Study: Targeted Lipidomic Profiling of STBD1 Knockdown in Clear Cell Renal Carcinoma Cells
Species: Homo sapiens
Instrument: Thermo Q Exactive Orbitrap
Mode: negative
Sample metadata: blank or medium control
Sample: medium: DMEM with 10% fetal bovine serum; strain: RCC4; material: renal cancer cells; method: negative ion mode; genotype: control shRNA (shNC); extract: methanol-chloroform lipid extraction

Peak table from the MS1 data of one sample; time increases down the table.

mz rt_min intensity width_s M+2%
529.533 8.90 2.4e6 6 -
1068.059 8.90 7.6e5 6 -
674.455 8.90 6.2e5 9 -
614.549 8.90 5.8e5 8 -
434.782 8.90 3.9e5 8 -
814.501 8.90 3.5e5 9 -
1001.566 8.90 3.3e5 22 24
795.970 8.90 3.1e5 8 -
664.427 8.90 2.7e5 9 -
864.586 8.90 2.5e5 11 -
619.564 8.90 2.4e5 8 -
435.442 8.90 2.3e5 8 -
617.550 8.90 1.7e5 9 -
1328.143 8.90 1.7e5 8 -
823.716 8.90 1.6e5 9 -
911.581 8.90 1.3e5 12 -
592.529 8.93 1.5e6 8 11
790.561 8.93 1.1e6 11 10
643.526 8.93 8.0e5 9 -
564.503 8.93 6.1e5 8 -
934.582 8.93 5.0e5 18 -
689.516 8.93 4.7e5 9 -
609.459 8.93 2.0e5 11 -
236.105 8.93 1.6e5 17 -
294.179 8.93 1.4e5 22 -
746.579 8.95 3.1e6 6 8
736.550 8.95 7.9e5 9 23
568.494 8.95 2.3e5 6 -
814.565 8.95 2.2e5 6 -
611.457 8.95 1.7e5 8 -
700.574 8.95 1.4e5 5 -
740.524 8.98 8.3e5 9 -
772.529 8.98 7.2e5 9 32
913.581 8.98 4.4e5 8 -
854.591 8.98 3.7e5 14 -
812.545 8.98 2.4e5 13 -
923.550 8.98 1.4e5 21 -
887.566 9.00 1.1e6 6 14
1069.553 9.00 1.2e5 13 -
816.576 9.03 5.5e5 13 13
598.505 9.03 1.4e5 6 -
764.523 9.09 1.2e6 8 -
837.550 9.09 5.5e5 7 17
832.512 9.09 1.9e5 7 -
316.948 9.09 1.3e5 28 -
939.597 9.11 1.9e5 8 -
758.579 9.11 1.8e5 6 -
812.581 9.14 3.0e5 13 -
913.515 9.14 1.3e5 7 -
709.552 9.17 2.9e6 8 10
777.540 9.17 4.7e5 8 14
845.528 9.17 2.1e5 8 -
708.546 9.17 1.9e5 7 -
999.540 9.19 2.8e5 10 -
838.597 9.19 2.3e5 13 14
863.566 9.22 6.3e6 8 14
722.513 9.22 5.0e6 8 12
931.553 9.22 7.0e5 8 -
790.501 9.22 6.9e5 8 13
762.565 9.22 4.6e5 20 11
672.498 9.22 3.6e5 8 -
1067.527 9.22 1.6e5 8 -
858.488 9.25 3.3e5 8 16
766.539 9.25 2.7e5 8 -
878.592 9.25 2.3e5 10 -
926.475 9.25 1.5e5 10 13
748.529 9.27 2.7e6 8 -
816.517 9.27 4.6e5 10 -
901.581 9.27 2.1e5 7 -
884.504 9.27 2.1e5 8 -
952.491 9.27 1.4e5 10 -
728.524 9.30 2.7e5 10 13
775.597 9.33 4.0e5 8 13
577.555 9.33 2.8e5 7 -
567.526 9.33 1.6e5 7 -
336.859 9.33 1.3e5 5 -
889.582 9.36 7.4e5 12 16
788.580 9.36 2.8e5 18 -
774.545 9.36 2.3e5 10 -
846.548 9.39 5.1e5 8 15
880.608 9.39 2.4e5 13 16
914.536 9.39 2.3e5 8 -
982.523 9.39 1.2e5 8 -
778.561 9.41 2.8e6 10 13
724.529 9.44 7.0e5 10 11
750.544 9.47 7.7e5 8 13
698.513 9.47 5.1e5 8 -
811.530 9.47 2.1e5 13 -
906.623 9.47 1.8e5 10 -
760.529 9.47 1.4e5 6 -
856.535 9.47 1.2e5 16 -
804.576 9.49 2.5e7 11 14
788.545 9.49 4.3e6 11 39
872.564 9.49 2.3e6 13 14
940.551 9.49 7.2e5 15 16
1564.153 9.49 4.6e5 8 32
794.547 9.49 4.4e5 15 43
744.555 9.49 3.9e5 11 13
863.570 9.49 3.6e5 7 -
803.575 9.49 1.8e5 8 -
